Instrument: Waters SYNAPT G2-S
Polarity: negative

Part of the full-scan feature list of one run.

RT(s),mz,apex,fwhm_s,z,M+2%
169,136.040,8.7e2,4,-,-
169,612.174,5.1e2,9,-,-
169,305.118,4.8e2,6,-,-
169,625.142,4.0e2,7,-,-
169,297.169,3.8e2,4,-,-
170,877.185,3.3e3,3,-,-
170,469.053,2.3e3,4,-,-
170,348.149,2.3e3,7,-,-
170,369.098,2.0e3,4,-,-
170,291.134,1.4e3,7,-,-
170,392.138,1.2e3,5,-,-
170,254.103,1.1e3,4,-,-
170,620.157,8.3e2,6,-,-
170,377.175,5.8e2,9,-,-
170,281.143,3.5e2,5,-,-
170,311.150,2.5e2,9,-,-
171,253.050,2.7e3,4,-,-
171,243.123,2.4e3,5,-,-
171,119.050,2.3e3,5,-,-
171,202.108,1.9e3,3,-,-
171,467.058,1.7e3,4,-,-
171,291.108,1.3e3,3,-,-
171,167.036,1.1e3,9,-,-
171,213.076,1.1e3,10,-,-
171,357.120,6.5e2,5,-,-
171,304.122,5.4e2,16,-,-
171,288.091,4.6e2,9,-,-
171,428.139,4.2e2,6,-,-
171,358.130,3.3e2,10,-,-
171,179.054,3.0e2,14,-,-
172,373.151,2.4e3,4,-,-
172,251.103,1.9e3,4,-,-
172,263.150,1.7e3,4,-,-
172,227.128,1.6e3,4,-,-
172,257.103,1.5e3,5,-,-
172,132.045,1.5e3,13,-,-
172,480.004,1.4e3,10,-,-
172,213.113,1.2e3,4,-,-
172,418.208,1.2e3,8,-,-
172,187.133,1.1e3,6,-,-
172,441.176,8.2e2,23,-,-
172,343.139,7.8e2,8,-,-
172,282.968,7.5e2,13,-,-
172,301.165,6.1e2,10,-,-
172,413.144,5.3e2,9,-,-
172,181.050,5.1e2,12,-,-
172,340.187,4.1e2,6,-,-
172,326.161,3.8e2,9,-,-
172,181.013,3.6e2,9,-,-
172,387.169,3.2e2,8,-,-
172,290.106,2.4e2,8,-,-
173,266.994,3.8e3,12,-,-
173,283.155,1.1e3,4,-,-
173,440.157,9.9e2,8,-,-
173,367.143,9.6e2,6,-,-
173,614.189,8.3e2,3,-,-
173,252.086,8.3e2,8,-,-
173,513.013,5.9e2,16,-,-
173,398.154,2.5e2,9,-,-
174,319.139,4.3e3,4,-,-
174,392.189,3.5e3,3,-,-
174,277.129,3.3e3,4,-,-
174,547.146,2.1e3,4,-,-
174,229.108,1.1e3,4,-,-
174,292.122,9.7e2,6,-,-
174,459.185,5.2e2,6,-,-
174,428.043,4.8e2,11,-,-
174,259.062,3.5e2,8,-,-
174,137.060,2.7e2,10,-,-
175,223.061,2.1e3,4,-,-
175,849.281,1.9e3,7,1,-
175,335.171,1.6e3,7,-,-
175,289.039,1.1e3,13,-,-
175,254.981,7.0e2,13,-,-
175,371.134,6.6e2,7,-,-
175,169.087,3.4e2,6,-,-
176,346.096,3.9e3,6,1,-
176,878.187,2.9e3,6,-,-
176,691.098,2.2e3,5,-,-
176,463.087,2.0e3,5,-,-
176,193.050,1.9e3,6,-,-
176,680.070,1.8e3,6,-,-
176,847.265,9.6e2,7,-,-
176,713.080,8.6e2,5,-,-
176,663.196,4.9e2,4,-,-
176,389.146,3.5e2,17,-,-
178,299.056,3.9e3,4,-,-
178,307.139,3.0e3,5,-,-
178,204.066,2.3e3,5,-,-
178,119.050,2.0e3,5,-,-
178,284.033,1.5e3,5,-,-
178,477.101,1.4e3,6,-,-
178,633.122,1.2e3,4,-,-
178,307.175,9.1e2,13,-,-
178,497.068,7.9e2,4,-,-
178,145.013,7.6e2,5,-,-
178,372.141,6.5e2,7,-,-
178,183.102,6.3e2,4,-,-
179,467.059,4.3e3,6,1,-
179,364.179,3.1e3,10,-,-
179,359.134,2.0e3,5,-,-
179,256.119,1.6e3,3,-,-
179,153.092,1.0e3,5,-,-
179,483.032,6.9e2,5,-,-
179,424.161,6.3e2,6,-,-
179,257.138,5.9e2,3,-,-
179,543.047,5.1e2,10,-,-
179,449.201,5.0e2,9,-,-
179,415.144,2.6e2,10,-,-
180,416.155,2.3e3,4,-,-
180,427.197,2.3e3,6,1,-
180,206.082,2.2e3,4,-,-
180,155.107,1.5e3,8,-,-
180,595.131,1.3e3,6,1,-
180,491.154,1.2e3,4,-,-
180,279.017,4.3e2,13,-,-
180,405.173,4.2e2,5,-,-
180,385.149,3.4e2,14,-,-
181,318.138,2.2e3,5,-,-
181,239.090,2.1e3,5,-,-
181,413.145,1.4e3,4,-,-
181,319.213,7.4e2,12,-,-
181,225.113,7.1e2,6,-,-
181,285.039,6.3e2,6,-,-
181,203.082,6.3e2,5,-,-
181,526.038,5.6e2,21,-,-
181,301.086,4.9e2,8,-,-
181,463.123,4.5e2,9,-,-
181,213.113,3.3e2,5,-,-
181,387.166,2.8e2,13,-,-
182,303.108,4.2e3,4,-,-
182,120.045,3.1e3,4,-,-
182,136.040,1.4e3,4,-,-
182,187.097,1.0e3,4,-,-
182,828.221,5.1e2,10,-,-
182,331.139,5.0e2,7,-,-
182,435.128,3.5e2,11,-,-
183,319.064,2.4e3,4,-,-
183,617.149,1.6e3,4,-,-
183,129.091,1.5e3,3,-,-
183,637.141,1.1e3,4,-,-
183,841.187,9.8e2,3,-,-
183,404.171,6.2e2,7,-,-
183,321.157,3.9e2,5,-,-
183,169.123,3.7e2,5,-,-
183,101.024,3.4e2,28,-,-
183,415.198,3.3e2,18,-,-
183,491.121,3.0e2,4,-,-
183,427.162,3.0e2,17,-,-
183,137.024,2.5e2,5,-,-
184,397.151,3.1e3,4,1,-
184,294.098,1.9e3,4,-,-
184,253.035,1.5e3,10,-,-
184,257.082,1.4e3,4,-,-
184,380.175,8.4e2,6,1,-
184,248.008,7.2e2,10,-,-
184,536.132,5.8e2,11,-,-
184,455.098,5.4e2,4,-,-
184,376.141,5.1e2,11,-,-
184,190.018,4.6e2,20,-,-
184,121.028,4.5e2,6,-,-
184,415.154,2.8e2,8,-,-
184,210.044,2.8e2,6,-,-
185,199.097,4.1e3,4,-,-
185,289.165,3.7e3,7,1,-
185,475.088,2.6e3,7,-,-
185,309.102,2.5e3,9,1,-
185,365.181,1.9e3,4,-,-
185,258.134,1.6e3,4,-,-
185,403.162,1.1e3,5,-,-
185,272.022,1.0e3,4,-,-
185,103.003,6.4e2,9,-,-
185,130.998,6.4e2,9,-,-
185,358.128,5.3e2,4,-,-
185,341.089,5.0e2,9,-,-
185,417.162,4.4e2,11,-,-
185,397.112,4.4e2,11,-,-
185,401.144,4.2e2,14,-,-
185,418.167,4.2e2,9,-,-
185,524.178,4.0e2,6,-,-
186,405.119,2.8e3,5,-,-
186,518.165,1.1e3,4,-,-
186,223.060,1.1e3,6,-,-
186,231.087,6.5e2,7,-,-
186,373.150,6.5e2,8,-,-
186,240.086,6.3e2,6,-,-
186,227.037,4.9e2,19,-,-
186,413.181,4.2e2,13,-,-
187,609.147,2.0e3,6,-,-
187,240.124,1.9e3,6,-,-
187,332.117,1.8e3,8,1,-
187,413.146,1.7e3,6,-,-
187,283.154,1.5e3,6,-,-
187,375.129,1.0e3,14,-,-
187,302.054,7.3e2,7,-,-
187,400.170,6.5e2,8,-,-
187,229.107,6.3e2,6,-,-
187,431.097,5.8e2,11,-,-
187,150.092,4.8e2,12,-,-
187,631.131,3.8e2,5,-,-
